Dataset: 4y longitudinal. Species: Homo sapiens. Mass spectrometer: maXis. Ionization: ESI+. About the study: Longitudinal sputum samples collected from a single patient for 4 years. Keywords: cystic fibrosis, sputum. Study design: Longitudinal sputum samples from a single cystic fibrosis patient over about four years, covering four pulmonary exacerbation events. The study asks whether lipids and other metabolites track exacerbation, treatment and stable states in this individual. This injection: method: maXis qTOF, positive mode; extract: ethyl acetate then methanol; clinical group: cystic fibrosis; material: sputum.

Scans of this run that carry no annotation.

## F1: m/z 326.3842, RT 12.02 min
84.0833 59;
107.9576 86;
123.9371 61;
161.1164 66;
167.0699 66;
186.1885 97;
198.1120 77;
211.1602 75;
225.0358 50;
237.8531 44;
252.0603 81;
301.8923 64;
305.9644 100;
307.1418 56;
308.1153 72;
324.1565 70;
324.1839 70;
324.8554 34

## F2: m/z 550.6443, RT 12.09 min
127.1044 12;
133.0805 13;
135.0930 11;
155.0009 10;
183.1119 16;
184.0743 10;
187.1127 14;
201.1061 12;
207.1951 11;
239.2329 10;
263.1920 24;
264.2744 15;
267.1965 14;
281.2037 8;
305.2062 10;
313.1367 11;
313.1762 100;
314.1793 18;
315.1891 12;
317.1879 10;
326.1980 13;
353.1922 8;
357.1705 8;
443.4358 14;
481.2536 11;
487.3131 10;
523.2869 11;
547.3636 11

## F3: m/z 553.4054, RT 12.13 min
66.8878 10;
95.0775 11;
115.1048 11;
133.0764 10;
195.1128 12;
209.1090 12;
217.1101 10;
223.0547 11;
254.2406 16;
263.1950 10;
264.1894 9;
267.1664 11;
313.1754 100;
314.1809 26;
315.1756 9;
316.1885 12;
321.9385 12;
345.1978 11;
354.2200 10;
427.3114 12;
431.2646 14;
509.9588 11;
534.4351 9;
535.5612 10;
544.3741 8;
550.2574 11;
550.6273 19;
551.6357 10

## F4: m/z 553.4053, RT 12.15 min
124.0742 14;
124.1119 10;
133.0791 13;
145.1189 10;
179.1113 13;
199.0850 12;
205.1606 10;
207.1374 13;
221.0449 14;
242.9983 14;
263.1915 36;
264.2015 15;
264.2642 12;
281.2032 13;
299.0604 12;
300.2865 12;
313.1785 100;
314.1821 48;
316.1906 11;
316.3127 14;
346.1453 12;
388.7538 14;
435.2033 12;
473.2251 13;
481.2745 12;
550.6220 31;
551.3466 11;
551.6231 29

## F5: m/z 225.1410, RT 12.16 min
67.8990 18;
106.0598 19;
116.9631 19;
116.9911 38;
121.0741 21;
149.1273 18;
156.0626 30;
158.0899 21;
164.1023 18;
168.0606 23;
171.0873 26;
183.0873 33;
185.1011 40;
185.1228 30;
195.0853 38;
197.1006 26;
199.1162 25;
205.9908 30;
206.8283 16;
208.1066 23;
209.1129 100;
210.1108 43;
210.1550 22;
211.1181 52;
212.1266 17;
213.8514 23;
223.0877 18;
223.1191 51

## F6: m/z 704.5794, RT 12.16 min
117.0836 40;
133.0812 39;
141.1533 32;
165.0876 33;
174.1036 28;
184.0660 31;
225.2504 50;
239.1432 30;
245.1461 39;
265.2529 30;
275.1770 33;
284.2575 38;
285.2748 33;
311.2765 33;
313.2699 55;
328.6995 35;
339.2821 100;
341.2360 35;
392.3080 34;
402.2335 34;
517.3182 35;
523.3086 28;
562.5299 33;
563.5344 75;
564.5466 75;
673.4321 33;
701.5077 30;
702.8607 36

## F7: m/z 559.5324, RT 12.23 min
133.0770 60;
134.0865 90;
177.1122 66;
195.0995 88;
217.0993 57;
237.1754 42;
255.2321 64;
269.2427 64;
275.0558 48;
287.9631 57;
314.1901 69;
339.1742 60;
341.3024 48;
355.0565 45;
356.0920 60;
399.2748 67;
417.2552 87;
475.2882 52;
477.5681 69;
478.9604 43;
525.3002 75;
543.2946 43;
556.4647 46;
556.5680 34;
557.4178 43;
557.4507 36;
557.4883 91;
557.8313 100

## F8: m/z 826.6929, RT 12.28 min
50.0113 26;
104.0958 25;
122.0888 50;
145.1185 23;
167.1001 28;
175.1233 24;
184.0668 100;
185.0764 22;
199.0874 27;
207.1169 23;
221.0800 22;
223.9618 23;
268.1688 34;
299.0598 31;
326.3153 29;
341.0332 21;
345.1791 26;
355.0646 49;
396.1509 23;
403.0271 23;
403.2748 28;
452.1869 25;
554.4512 22;
607.3962 23;
683.6921 24;
764.5612 22;
768.4973 47;
823.5517 28

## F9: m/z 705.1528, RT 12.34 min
117.0813 22;
133.0779 24;
145.1211 23;
169.1900 24;
177.1078 24;
184.0927 28;
189.1425 28;
216.1353 25;
225.0471 27;
233.1840 22;
255.2256 25;
259.1945 22;
269.2372 24;
275.1669 22;
279.2625 26;
283.1647 22;
339.2173 25;
339.2852 100;
340.2869 23;
342.2434 28;
453.2287 23;
538.8690 26;
553.3983 25;
561.5389 29;
563.5305 47;
680.4454 37;
685.2336 25;
705.1535 32

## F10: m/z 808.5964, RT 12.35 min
146.1115 18;
147.0873 21;
147.1135 22;
166.0859 17;
180.2152 16;
184.0671 100;
193.1270 21;
207.9935 73;
213.1593 17;
213.2115 21;
235.1782 17;
239.1460 17;
262.2528 16;
264.2584 30;
341.3055 25;
361.2721 23;
362.2751 18;
387.2903 18;
420.3250 18;
423.2660 16;
463.6867 18;
558.7419 17;
725.5038 31;
750.5037 16;
751.4979 17;
805.5717 36;
806.5745 23;
806.6345 22

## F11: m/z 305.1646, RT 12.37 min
113.0525 100;
114.0503 21;
115.9621 53;
156.9806 28;
157.0404 6;
161.0727 34;
182.8149 19;
195.0207 22;
198.9019 19;
221.1093 31;
221.1685 4;
233.1075 17;
245.1204 34;
247.1149 21;
257.1671 27;
261.1515 23;
262.1620 20;
273.1370 20;
277.1765 43;
290.1130 14;
290.1706 31;
303.1782 21

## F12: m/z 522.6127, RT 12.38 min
99.0822 75;
121.0562 100;
133.0810 56;
147.1097 68;
195.9554 34;
223.0603 78;
236.0695 76;
239.0747 83;
244.1185 54;
266.2691 66;
277.2660 34;
280.9221 66;
282.1372 76;
317.0588 73;
365.1273 88;
375.3831 47;
407.2354 81;
431.3546 85;
452.2583 75;
453.2150 42;
477.2789 59;
479.2499 54;
485.3187 76;
491.4786 71;
496.1296 59;
520.3800 58

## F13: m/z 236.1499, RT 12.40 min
113.0536 100;
119.0402 45;
123.0680 40;
126.9632 41;
129.0657 35;
135.0928 33;
142.0578 41;
151.1068 24;
159.0872 39;
193.1008 21;
204.0707 30;
208.1023 36;
209.1152 34;
211.1224 34;
219.0765 37;
219.1148 44;
219.2355 11;
220.0877 43;
221.1102 55;
223.1329 72;
224.1294 31;
234.1241 31

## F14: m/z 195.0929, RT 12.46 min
90.0290 56;
117.0605 45;
118.0399 31;
120.0719 60;
122.1344 17;
124.1037 42;
127.8598 45;
135.0957 45;
136.1019 63;
141.0665 40;
150.1212 100;
150.1405 63;
152.1070 44;
158.1107 68;
161.0741 42;
167.0627 60;
168.0826 52;
178.0574 59;
178.0806 67;
179.0645 53;
180.0748 24;
181.0770 20;
191.9973 45

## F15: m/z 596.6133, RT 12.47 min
107.0770 69;
115.9566 57;
133.0779 63;
134.0847 52;
166.0895 59;
179.1335 60;
187.1106 57;
255.2203 50;
268.2749 68;
282.9489 48;
310.3065 54;
311.2884 77;
312.3249 100;
313.3314 96;
337.1558 50;
347.2028 49;
361.2780 52;
377.2156 53;
395.7340 76;
429.2905 61;
476.7918 51;
482.7708 52;
489.3282 54;
514.9929 54;
562.8679 69;
592.8426 53;
593.0364 53;
594.2628 52

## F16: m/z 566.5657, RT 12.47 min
95.0781 14;
127.1386 24;
152.1487 21;
194.1204 17;
224.7471 25;
232.2475 12;
247.2484 15;
250.2639 21;
252.2629 15;
253.2661 17;
264.2662 100;
265.2708 35;
282.2741 23;
283.2434 12;
284.2656 20;
295.2311 22;
310.3170 23;
311.2905 17;
347.2028 19;
386.2492 16;
501.2787 14;
523.9577 17;
548.5385 18;
563.4722 14;
564.3840 18;
564.4699 18;
564.5542 15;
564.6049 16

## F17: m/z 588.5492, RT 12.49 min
103.0655 40;
175.1693 65;
285.1685 54;
295.2720 64;
305.2244 53;
322.9765 75;
335.2113 100;
389.0695 78;
431.3456 68;
482.4297 79;
488.4350 28;
530.3663 68;
585.5549 72

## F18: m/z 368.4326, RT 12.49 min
141.0807 39;
265.2657 12;
267.9197 21;
286.0058 32;
324.3228 100;
328.1746 39;
331.3866 6;
339.1679 37;
366.1231 14

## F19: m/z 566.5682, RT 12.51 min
99.0728 17;
115.1094 30;
153.0872 12;
158.0902 14;
182.0366 18;
236.2328 20;
247.1225 19;
252.2715 22;
253.2685 14;
264.2663 100;
265.9525 15;
277.1780 16;
282.2749 36;
283.2739 31;
284.2810 13;
294.1339 20;
307.1698 20;
310.0253 13;
312.3267 19;
339.1378 18;
351.3439 14;
435.1918 15;
523.2596 13;
530.5278 15;
532.5529 13;
563.4423 14;
564.4045 20;
564.6089 16

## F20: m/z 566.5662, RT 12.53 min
97.0573 8;
133.0773 10;
136.0987 13;
168.0204 8;
170.9525 11;
177.1072 10;
177.1337 15;
178.1148 8;
211.2010 13;
252.2666 24;
255.2739 8;
264.2637 100;
265.2663 26;
266.2773 12;
267.1221 8;
282.2048 9;
282.2775 30;
283.2781 11;
284.9935 9;
299.3161 11;
311.2915 12;
342.3000 10;
357.8707 8;
450.2495 8;
531.1357 11;
563.0934 8;
563.3154 9;
564.2766 10

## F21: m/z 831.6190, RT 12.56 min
101.0555 32;
173.1425 33;
175.1273 33;
179.1124 33;
184.0692 79;
193.1322 33;
263.0865 59;
265.1850 34;
299.0572 47;
301.0615 32;
325.0953 66;
355.0697 67;
361.2672 100;
399.2527 34;
461.2297 35;
491.0730 34;
520.4074 35;
590.3799 34;
651.5096 44;
708.5093 43;
747.4938 36;
765.5603 33;
768.4750 44;
768.5211 38;
768.5804 36;
772.5194 34;
775.5982 35;
796.5153 38

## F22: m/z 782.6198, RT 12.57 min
105.0669 25;
117.0821 27;
122.0912 48;
124.9919 24;
129.0890 28;
159.1332 24;
178.0834 26;
184.0689 100;
185.0720 37;
208.0043 33;
212.2322 27;
223.0890 24;
227.1338 30;
249.1198 25;
281.1963 37;
337.2704 46;
338.2712 41;
339.2882 38;
361.2730 24;
398.9467 25;
413.1301 31;
416.3431 24;
418.3632 27;
420.3083 28;
444.3261 27;
446.3395 23;
642.5908 24;
782.6093 24

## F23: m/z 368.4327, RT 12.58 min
121.0573 62;
129.9812 67;
135.0011 59;
144.8107 74;
174.9142 26;
186.9802 69;
189.1301 67;
197.2042 15;
211.1814 66;
223.1991 69;
246.8515 56;
250.2138 87;
263.2286 64;
267.1619 84;
284.1016 64;
286.1341 20;
324.3296 49;
324.3385 100;
325.3232 85;
327.7067 10;
339.1428 93;
366.1922 87;
366.2341 49;
366.9121 33

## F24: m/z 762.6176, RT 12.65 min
103.0692 32;
124.9892 12;
131.1037 13;
133.0817 12;
173.1785 16;
184.0664 100;
201.1258 12;
273.8886 14;
283.2627 14;
307.2604 14;
343.1947 12;
355.1842 15;
385.2711 14;
429.0789 13;
432.3119 15;
493.2736 14;
577.5554 17;
583.5139 13;
604.4456 12;
651.4918 12;
651.5934 13;
691.6251 13;
706.4882 19;
707.5011 53;
708.5476 13;
721.4924 12;
724.4132 12;
735.9016 12

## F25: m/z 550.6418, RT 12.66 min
107.0437 37;
149.0522 16;
158.9569 16;
178.1066 15;
223.0555 18;
264.2635 14;
277.9536 17;
282.2791 14;
288.9398 16;
299.0782 13;
303.0481 14;
312.1728 15;
313.1777 100;
314.1879 24;
315.1846 14;
329.2848 13;
402.2383 13;
412.2353 18;
436.1094 17;
447.3659 20;
448.2416 14;
466.3180 15;
474.3173 14;
486.3649 13;
493.2736 18;
535.3249 19;
547.3795 14;
548.6036 18

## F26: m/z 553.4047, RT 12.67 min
122.0854 9;
129.9827 9;
158.9566 9;
171.1288 8;
179.1086 8;
195.0963 10;
223.1441 9;
237.1780 8;
262.1112 10;
263.1961 14;
270.2846 9;
277.1342 10;
284.2876 12;
300.1140 12;
301.1490 12;
309.3277 10;
313.1753 100;
314.1792 26;
316.1039 9;
316.9782 12;
357.0606 9;
371.8730 9;
373.0749 10;
378.2266 8;
516.7706 8;
550.6205 31;
550.8928 11;
551.6239 19

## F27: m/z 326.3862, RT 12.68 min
137.0887 59;
141.0634 76;
164.1354 54;
178.0238 73;
186.2173 100;
205.1378 58;
215.8832 59;
235.1631 73;
309.1388 77;
314.1684 45;
324.1640 55;
324.2060 76

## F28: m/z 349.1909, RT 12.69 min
113.0519 80;
123.0809 56;
129.9757 55;
134.0884 95;
170.1825 100;
220.1699 47;
243.2058 31;
262.1559 100;
289.1315 95;
301.1313 61;
335.1582 58;
346.7187 55;
347.1078 36;
347.4192 44

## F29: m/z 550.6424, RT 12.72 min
107.0517 15;
151.0773 11;
164.0003 14;
169.0996 8;
177.1118 9;
198.1008 15;
206.1192 11;
266.2894 15;
271.2701 7;
284.2977 8;
309.1213 11;
313.1774 100;
315.1919 12;
357.1509 9;
366.0909 6;
378.4588 7;
384.1503 11;
422.2355 10;
447.2555 11;
466.4458 11;
488.9692 9;
523.2584 7;
526.1477 10;
541.5375 6;
547.5079 9;
548.3369 8;
548.6024 14

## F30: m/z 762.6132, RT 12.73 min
146.9702 44;
154.1052 14;
173.1022 18;
184.0670 100;
185.0700 17;
189.1070 20;
226.9407 16;
267.1634 18;
283.2654 18;
361.2685 14;
406.2961 18;
408.2691 19;
416.2675 14;
436.2705 16;
460.3044 16;
483.3148 15;
505.1186 14;
577.5211 24;
579.5257 16;
705.4976 19;
706.4623 27;
706.4977 16;
707.5153 15;
708.5137 17;
724.4169 24;
759.6249 15;
760.5723 25;
760.9799 18

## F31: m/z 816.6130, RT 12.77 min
135.0492 17;
153.1292 13;
164.0073 12;
169.1933 17;
177.1073 23;
184.0692 100;
185.0677 12;
204.0798 13;
207.9921 36;
231.1417 18;
231.1962 16;
238.2034 17;
297.1823 16;
340.2859 16;
343.3167 14;
370.3642 13;
380.7355 16;
450.2705 15;
489.3493 17;
537.3251 12;
627.5248 16;
727.5285 12;
756.5216 14;
757.5034 19;
761.5150 13;
770.1480 13;
812.6507 13;
814.5526 14

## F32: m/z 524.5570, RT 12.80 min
114.8728 22;
117.0862 18;
172.9537 24;
177.1020 22;
184.8826 19;
187.0314 16;
192.1570 20;
238.0868 24;
239.2521 23;
256.2661 19;
268.2977 100;
269.3005 36;
270.3119 12;
274.2580 15;
284.1747 20;
286.3118 19;
313.1443 15;
341.2998 19;
401.1584 26;
405.0650 24;
451.8638 21;
464.3489 19;
506.5259 34;
507.5283 19;
521.3735 16;
522.2916 13;
522.4462 25;
522.5917 48

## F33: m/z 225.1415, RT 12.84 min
88.1246 22;
107.0705 26;
116.9602 25;
121.0794 22;
123.8818 22;
128.0418 32;
128.1386 29;
144.0761 35;
144.9252 23;
145.0857 24;
145.8368 24;
151.1315 29;
154.0735 31;
158.0903 27;
171.0877 27;
182.0876 28;
183.1049 25;
185.0874 27;
185.1026 33;
186.1099 25;
194.0801 26;
195.0885 36;
196.1084 24;
197.1016 48;
198.1041 28;
209.1081 39;
210.1102 100;
211.1116 26

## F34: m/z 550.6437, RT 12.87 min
103.0673 8;
125.0338 9;
161.0837 11;
177.1044 8;
193.1011 9;
198.0733 8;
217.0409 9;
266.2771 14;
266.2999 10;
268.2873 10;
271.1856 7;
280.1772 10;
292.3521 7;
299.0543 8;
313.1773 100;
313.2151 11;
314.6844 7;
319.1435 8;
329.2128 9;
331.2193 7;
359.0042 8;
444.0815 11;
476.2955 7;
483.1456 7;
505.4420 6;
507.3358 8;
532.5438 8;
548.4875 6

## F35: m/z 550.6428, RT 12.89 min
89.0514 16;
101.0490 17;
115.9604 19;
117.0255 15;
122.0876 40;
122.1030 18;
133.0791 18;
151.1458 16;
177.1066 15;
188.9840 24;
195.1159 17;
235.1083 15;
266.2873 20;
276.9821 14;
285.2916 14;
313.1789 100;
313.7138 15;
314.1795 26;
355.0673 18;
359.0184 15;
467.4606 24;
485.0793 17;
532.5421 15;
533.5394 15;
547.4802 15;
547.5175 13;
548.3324 15;
548.3837 19

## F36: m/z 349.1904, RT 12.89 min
68.0696 76;
109.0206 80;
139.9103 89;
177.0775 58;
203.8462 78;
208.0576 87;
256.2594 98;
290.1885 75;
292.1644 62;
304.1777 100;
307.1378 87;
309.0410 71;
333.1367 31;
336.1320 62;
347.3345 51

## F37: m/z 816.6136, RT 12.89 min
65.9070 16;
103.0690 18;
107.0785 21;
123.0767 14;
146.9727 14;
155.1741 17;
177.1331 14;
184.0667 100;
207.9926 38;
224.1678 19;
240.2829 20;
245.1493 21;
264.2610 14;
265.2678 16;
344.2379 17;
372.3722 17;
384.7434 14;
388.2833 16;
421.2183 14;
490.5457 18;
561.3274 15;
606.5606 18;
632.5667 16;
757.5096 25;
759.5474 18;
784.4397 19;
813.5726 25;
813.6263 22

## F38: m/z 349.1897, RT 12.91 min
107.0373 84;
133.0607 82;
134.0920 94;
147.1102 100;
149.0519 80;
178.1539 66;
185.0983 18;
195.1491 74;
197.1945 92;
204.0194 84;
239.1308 96;
239.1554 34;
242.1089 88;
261.1843 88;
288.1212 70;
310.3468 92;
335.1550 94;
336.1428 66

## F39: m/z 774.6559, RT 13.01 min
65.9781 5;
95.9059 6;
97.8722 6;
164.0030 29;
171.1055 6;
179.1060 6;
184.0679 100;
184.9523 6;
185.0679 9;
186.0729 10;
293.1378 5;
361.2762 9;
387.2842 7;
444.2397 6;
462.3258 6;
475.3439 5;
590.5602 8;
632.5005 8;
635.5324 9;
639.5563 6;
674.5013 6;
730.4935 7;
733.5303 10;
770.5899 10;
770.6593 5;
772.5195 12;
772.6220 21;
774.6450 7

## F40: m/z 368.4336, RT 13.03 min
133.0766 28;
183.1758 31;
268.1492 38;
274.2301 31;
281.2460 28;
302.2509 49;
308.2924 20;
323.2140 30;
324.3194 100;
325.3203 34;
329.1391 23;
345.0978 46;
349.3204 31;
354.1986 31;
366.1813 25

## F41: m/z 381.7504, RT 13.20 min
136.9297 25;
162.9390 37;
237.1019 26;
240.0243 36;
252.2847 22;
266.2802 34;
270.1903 24;
275.1445 25;
279.1655 24;
295.1241 24;
295.1904 74;
296.1979 28;
311.1811 35;
312.1974 24;
313.2010 86;
319.1930 46;
321.2214 37;
322.1608 22;
331.2145 58;
332.2177 34;
337.2062 89;
343.1910 100;
344.1934 26;
350.2258 28;
358.2503 25;
361.2060 74;
362.2001 32;
378.9319 24

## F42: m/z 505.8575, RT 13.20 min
219.0149 65;
226.7852 71;
245.0064 76;
250.9316 73;
276.3306 73;
277.2375 74;
298.9963 70;
312.0778 64;
327.2013 76;
339.2292 63;
343.7957 75;
377.2414 86;
411.7183 65;
424.8127 68;
425.3040 68;
438.2600 76;
443.7751 69;
455.7536 69;
456.7098 64;
460.3139 75;
472.2786 69;
472.8495 65;
475.8312 67;
482.7386 67;
487.8026 100;
488.3369 73;
490.8153 67;
496.8318 73

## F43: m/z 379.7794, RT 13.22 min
121.0917 17;
180.1381 18;
181.0980 19;
194.9687 19;
197.9834 17;
241.1505 21;
242.1711 18;
257.1394 21;
261.8184 16;
263.1303 18;
266.0137 19;
266.8224 16;
277.8172 17;
293.1802 16;
295.1852 24;
298.0877 17;
311.1837 24;
313.1998 79;
329.1922 28;
331.2135 100;
332.2166 21;
343.1911 48;
349.2231 27;
368.7608 19;
370.2600 18;
371.2720 17;
377.2593 17;
377.7590 20

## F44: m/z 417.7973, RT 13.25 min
104.0987 33;
111.1079 19;
124.9956 19;
135.1158 20;
187.0688 20;
213.9727 24;
221.1218 23;
258.0332 20;
288.1720 20;
303.1721 19;
304.7608 19;
331.2103 45;
333.8633 22;
339.2161 36;
341.9199 27;
343.1934 100;
344.1909 29;
360.2671 20;
361.1991 72;
361.7036 20;
365.1908 26;
367.1423 21;
369.2144 27;
371.2235 39;
374.2171 22;
379.7527 22;
386.2785 19;
387.2119 22

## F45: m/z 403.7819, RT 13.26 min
102.9589 35;
111.1058 28;
160.0673 29;
172.9504 27;
185.0118 29;
196.9627 32;
212.9097 26;
213.0432 29;
240.0424 33;
283.9456 28;
296.7493 28;
307.1342 40;
321.2041 71;
322.2125 32;
329.0747 26;
332.2180 37;
337.2000 100;
338.1973 28;
339.1223 27;
339.2151 61;
343.1899 47;
344.1893 66;
345.2291 46;
355.2134 39;
357.2251 31;
361.2051 52;
371.1943 28;
385.2695 39

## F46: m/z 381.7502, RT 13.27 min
110.0909 32;
161.9582 35;
197.0884 36;
210.9575 30;
237.0984 33;
237.1229 38;
239.1370 36;
248.8012 32;
250.9334 48;
261.1485 35;
264.2589 31;
267.0757 36;
297.1607 32;
312.2003 32;
313.2014 70;
328.2055 31;
329.2040 30;
331.2110 100;
340.8795 32;
341.2323 30;
343.1935 51;
344.1967 32;
354.0444 30;
355.9713 32;
362.7790 35;
372.2645 30;
373.3555 30;
377.9249 33

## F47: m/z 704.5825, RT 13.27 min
72.9390 8;
89.0344 6;
109.0912 6;
111.1121 8;
140.8532 7;
183.9821 7;
184.0677 100;
185.0726 14;
265.2450 7;
311.2589 7;
360.3162 7;
364.2773 7;
379.8845 7;
459.2635 7;
479.3210 8;
481.3442 8;
495.8564 7;
512.2308 7;
520.9854 8;
560.7711 7;
563.5334 17;
564.5359 24;
565.0098 8;
565.5266 7;
585.5040 7;
590.0960 8;
603.2855 8;
701.8640 7

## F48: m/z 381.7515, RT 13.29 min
127.1360 42;
162.9399 44;
204.8847 42;
212.9711 54;
237.1020 47;
237.1602 53;
241.1487 50;
252.9393 40;
254.1653 47;
257.1492 45;
295.1873 84;
311.3367 41;
313.1963 62;
313.2249 56;
313.9998 39;
319.1895 40;
325.0527 53;
325.8639 45;
331.2075 74;
336.2019 43;
341.8433 41;
361.2054 82;
362.2570 41;
363.7733 49;
364.2477 100;
372.2615 39;
373.7639 53;
379.7535 44

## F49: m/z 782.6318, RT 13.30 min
104.0999 9;
116.0441 11;
116.9590 9;
184.0681 100;
185.0690 20;
198.2216 8;
225.1642 9;
263.2339 9;
315.0866 9;
317.0214 10;
317.3261 9;
337.2708 18;
339.2906 14;
341.1227 8;
346.3421 8;
360.8837 9;
361.3499 10;
363.2887 12;
391.6746 11;
442.3038 10;
447.9720 9;
498.1772 8;
554.8376 11;
603.5364 8;
605.5638 9;
625.3329 10;
634.2352 12;
634.3655 10

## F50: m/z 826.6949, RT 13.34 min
168.0589 12;
173.1261 11;
184.0338 12;
184.0687 100;
243.1074 13;
306.6713 14;
359.1623 12;
390.3017 15;
485.2467 13;
487.2780 11;
495.2374 14;
546.2446 19;
552.5437 12;
572.5792 10;
588.1608 10;
601.8461 17;
606.5458 14;
622.6940 10;
631.9025 11;
643.3517 13;
643.5889 12;
653.1890 14;
670.9214 12;
691.2222 12;
693.0647 11;
726.4601 12;
741.4694 34;
742.4629 10

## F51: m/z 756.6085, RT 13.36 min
118.0783 18;
158.9518 17;
163.1431 22;
165.1287 18;
168.0604 44;
172.1170 17;
184.0674 100;
186.0717 18;
264.2652 17;
274.0877 36;
301.0562 20;
307.2950 18;
337.2697 32;
339.2846 34;
340.2867 30;
362.2805 20;
366.0419 19;
366.1390 35;
421.3209 16;
431.1252 17;
466.2790 21;
520.4998 20;
592.5836 22;
613.5532 25;
614.5748 18;
668.6400 20;
752.9292 20;
754.5562 17
